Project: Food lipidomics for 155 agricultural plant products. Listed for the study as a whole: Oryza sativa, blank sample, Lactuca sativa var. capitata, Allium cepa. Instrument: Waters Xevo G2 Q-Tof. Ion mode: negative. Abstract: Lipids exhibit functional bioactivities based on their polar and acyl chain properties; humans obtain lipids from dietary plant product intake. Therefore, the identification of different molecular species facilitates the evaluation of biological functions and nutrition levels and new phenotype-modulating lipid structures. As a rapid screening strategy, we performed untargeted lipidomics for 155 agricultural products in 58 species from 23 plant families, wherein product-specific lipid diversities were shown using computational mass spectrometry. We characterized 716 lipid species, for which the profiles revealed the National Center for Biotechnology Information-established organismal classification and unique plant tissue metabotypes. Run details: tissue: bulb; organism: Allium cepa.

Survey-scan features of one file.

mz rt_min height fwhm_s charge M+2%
627.3653 2.16 4.6e2 6 - -
756.3117 2.16 4.1e2 3 - -
724.3487 2.16 3.3e2 5 - -
1175.7574 2.16 2.2e2 4 - -
318.7101 2.17 2.0e2 4 - -
263.8919 2.18 2.6e2 3 - -
305.9370 2.19 3.3e2 2 - -
324.7155 2.20 2.7e2 2 - -
341.0472 2.20 2.0e2 3 - -
144.8808 2.21 3.2e2 8 - -
123.0540 2.22 3.0e2 1 - -
119.0240 2.22 1.8e2 2 - -
162.8392 2.22 4.0e2 4 - -
107.0265 2.23 2.5e2 1 - -
692.4403 2.23 2.2e2 1 - -
158.9728 2.23 6.7e2 5 - -
691.4488 2.23 3.0e2 3 - -
303.9366 2.23 1.9e2 2 - -
324.7111 2.24 2.0e2 2 - -
602.3557 2.24 1.8e2 1 - -
297.8721 2.25 2.3e2 1 - -
671.4646 2.25 4.4e2 8 - -
600.3428 2.25 4.1e2 2 - -
691.4287 2.25 3.2e2 3 - -
199.8045 2.26 4.4e2 1 - -
187.8619 2.26 2.3e2 3 - -
263.8907 2.27 6.7e2 3 - -
320.7183 2.27 4.6e2 3 - -
160.8410 2.27 3.4e2 7 - -
261.8947 2.27 6.1e2 6 - -
223.8385 2.28 2.5e2 1 - -
132.8667 2.28 2.6e2 3 - -
199.8077 2.29 6.4e2 1 - -
670.4615 2.29 3.6e2 3 - -
109.0372 2.30 6.2e2 1 - -
263.8837 2.30 4.1e2 3 - -
195.8108 2.30 3.8e2 3 - -
142.8807 2.30 3.0e2 5 - -
691.4419 2.30 4.8e2 4 - -
197.8090 2.30 4.4e2 2 - -
303.9433 2.30 3.0e2 2 - -
305.9389 2.30 2.2e2 4 - -
137.0092 2.31 2.6e2 2 - -
257.8168 2.32 5.1e2 2 - -
297.8706 2.33 4.8e2 3 - -
189.8524 2.33 2.0e2 3 - -
255.8249 2.33 4.1e2 3 - -
322.7140 2.33 3.6e2 9 - -
299.8656 2.33 1.8e2 4 - -
261.8903 2.34 6.4e2 3 - -
257.8223 2.34 5.8e2 2 - -
611.3742 2.34 4.3e2 2 - -
162.8380 2.34 3.8e2 3 - -
672.4782 2.34 2.3e2 2 - -
339.9209 2.34 2.3e2 3 - -
125.8722 2.34 2.3e2 2 - -
182.8365 2.35 3.8e2 4 - -
693.4505 2.36 4.2e2 3 - -
695.4591 2.36 2.4e2 3 - -
322.7099 2.36 5.3e2 2 - -
263.8891 2.36 5.2e2 2 - -
669.4587 2.37 6.7e2 2 - -
691.4343 2.37 4.5e2 3 - -
134.8639 2.37 4.0e2 1 - -
624.3881 2.37 2.0e2 2 - -
102.9498 2.37 2.0e2 2 - -
255.8194 2.37 5.5e2 5 - -
692.4398 2.38 3.1e2 2 - -
158.9753 2.38 4.2e2 6 - -
415.2975 2.40 2.8e2 2 - -
222.8460 2.40 1.9e2 2 - -
691.4422 2.41 2.9e2 1 - -
142.8857 2.41 2.6e2 2 - -
144.8726 2.41 2.3e2 2 - -
303.9333 2.42 3.2e2 3 - -
299.8699 2.42 2.2e2 3 - -
386.2756 2.43 3.9e2 3 - -
339.9181 2.43 2.5e2 1 - -
320.7107 2.44 2.2e2 1 - -
109.0393 2.44 6.6e2 8 - -
297.8614 2.44 3.3e2 2 - -
695.4636 2.44 2.1e2 2 - -
142.8833 2.44 2.7e2 3 - -
255.8237 2.45 5.5e2 3 - -
257.8188 2.45 4.2e2 3 - -
263.8865 2.45 3.1e2 7 - -
692.4415 2.45 2.8e2 2 - -
295.0438 2.45 2.7e2 1 - -
697.4693 2.45 2.2e2 2 - -
299.8636 2.46 4.4e2 1 - -
162.8386 2.46 3.2e2 3 - -
610.3691 2.47 5.0e2 5 - -
223.8367 2.47 3.4e2 2 - -
134.0372 2.47 2.2e2 2 - -
670.4528 2.48 5.0e2 3 - -
123.0563 2.48 2.0e2 5 - -
693.4489 2.48 4.8e2 4 - -
255.8225 2.49 4.9e2 6 - -
137.0085 2.49 2.3e2 8 - -
219.9475 2.49 2.2e2 2 - -
671.4634 2.50 5.1e2 5 - -
257.8163 2.50 4.4e2 2 - -
297.8659 2.50 3.9e2 1 - -
130.0412 2.50 3.1e2 1 - -
320.7164 2.50 4.1e2 3 - -
432.6328 2.50 2.9e2 2 - -
134.8935 2.50 2.5e2 3 - -
106.0384 2.51 2.2e2 2 - -
610.3618 2.51 1.9e2 2 - -
116.9253 2.51 1.9e2 2 - -
692.4424 2.52 2.5e2 1 - -
160.8428 2.52 2.5e2 2 - -
195.8097 2.52 6.8e2 3 - -
691.4378 2.53 4.1e2 2 - -
142.8787 2.53 2.5e2 3 - -
150.0689 2.53 2.1e2 2 - -
259.8140 2.53 1.9e2 2 - -
670.4475 2.54 3.1e2 2 - -
303.9364 2.54 2.2e2 4 - -
167.8361 2.54 3.4e2 2 - -
320.7103 2.55 3.3e2 2 - -
448.2618 2.55 1.8e2 3 - -
134.0350 2.55 5.0e2 1 - -
199.8076 2.55 4.9e2 2 - -
263.8928 2.55 4.1e2 2 - -
672.4863 2.55 1.9e2 1 - -
144.9219 2.55 2.1e2 2 - -
692.4368 2.56 4.1e2 2 - -
257.8189 2.56 5.6e2 2 - -
693.4615 2.57 4.7e2 2 - -
610.3847 2.57 3.5e2 3 - -
157.9282 2.57 2.7e2 2 - -
186.8556 2.57 2.0e2 2 - -
187.8652 2.57 2.0e2 3 - -
199.8040 2.59 6.1e2 2 - -
134.0299 2.59 1.9e2 1 - -
322.7193 2.59 5.7e2 2 - -
153.8688 2.59 2.6e2 1 - -
671.4519 2.60 5.8e2 2 - -
255.8244 2.60 3.8e2 2 - -
297.8682 2.60 3.2e2 3 - -
315.8346 2.60 3.0e2 2 - -
148.0471 2.60 2.9e2 2 - -
261.8964 2.60 3.4e2 3 - -
120.0586 2.61 3.2e2 1 - -
164.8340 2.62 4.1e2 2 - -
162.8379 2.62 3.8e2 2 - -
322.7118 2.62 3.5e2 2 - -
115.9219 2.62 2.0e2 1 - -
132.8672 2.62 2.0e2 2 - -
158.9709 2.63 3.6e2 3 - -
693.4540 2.63 6.1e2 3 - -
124.0513 2.63 5.6e2 2 - -
261.8929 2.63 4.4e2 2 - -
101.9304 2.63 2.0e2 2 - -
136.0522 2.63 2.7e2 1 - -
463.0811 2.63 2.4e2 2 - -
144.8813 2.64 2.2e2 3 - -
199.8018 2.64 5.4e2 1 - -
691.4360 2.65 5.6e2 2 - -
695.4566 2.65 2.2e2 3 - -
263.8880 2.65 3.8e2 4 - -
324.7111 2.65 5.1e2 3 - -
142.8823 2.66 2.4e2 2 - -
399.9253 2.66 1.8e2 2 - -
141.8679 2.67 5.5e2 4 - -
223.8379 2.67 4.6e2 1 - -
303.9346 2.68 2.2e2 2 - -
199.8038 2.68 5.9e2 2 - -
672.4717 2.68 3.3e2 3 - -
691.4488 2.69 5.8e2 1 - -
169.8757 2.69 2.6e2 2 - -
195.8097 2.70 6.6e2 5 - -
257.8182 2.72 4.7e2 5 - -
162.8378 2.72 4.2e2 2 - -
299.8648 2.72 3.5e2 1 - -
255.8242 2.72 5.7e2 2 - -
692.4403 2.72 4.7e2 1 - -
160.8416 2.72 2.6e2 3 - -
324.7175 2.72 2.1e2 4 - -
691.4318 2.73 5.8e2 3 - -
320.7161 2.73 3.3e2 1 - -
322.7168 2.74 3.5e2 6 - -
182.8433 2.74 2.4e2 2 - -
142.8791 2.74 2.0e2 3 - -
671.4675 2.74 6.5e2 5 - -
693.4488 2.74 5.0e2 5 - -
670.4659 2.74 3.9e2 2 - -
263.8870 2.75 3.3e2 4 - -
158.9773 2.77 5.2e2 2 - -
134.0365 2.77 1.8e2 1 - -
465.3089 2.77 4.9e2 3 - -
320.7069 2.77 5.9e2 2 - -
112.9976 2.77 1.8e2 4 - -
694.4545 2.78 2.8e2 3 - -
106.0392 2.78 1.8e2 3 - -
144.8803 2.79 2.7e2 3 - -
160.8414 2.79 4.1e2 3 - -
195.8110 2.80 6.5e2 3 - -
199.8050 2.80 4.2e2 3 - -
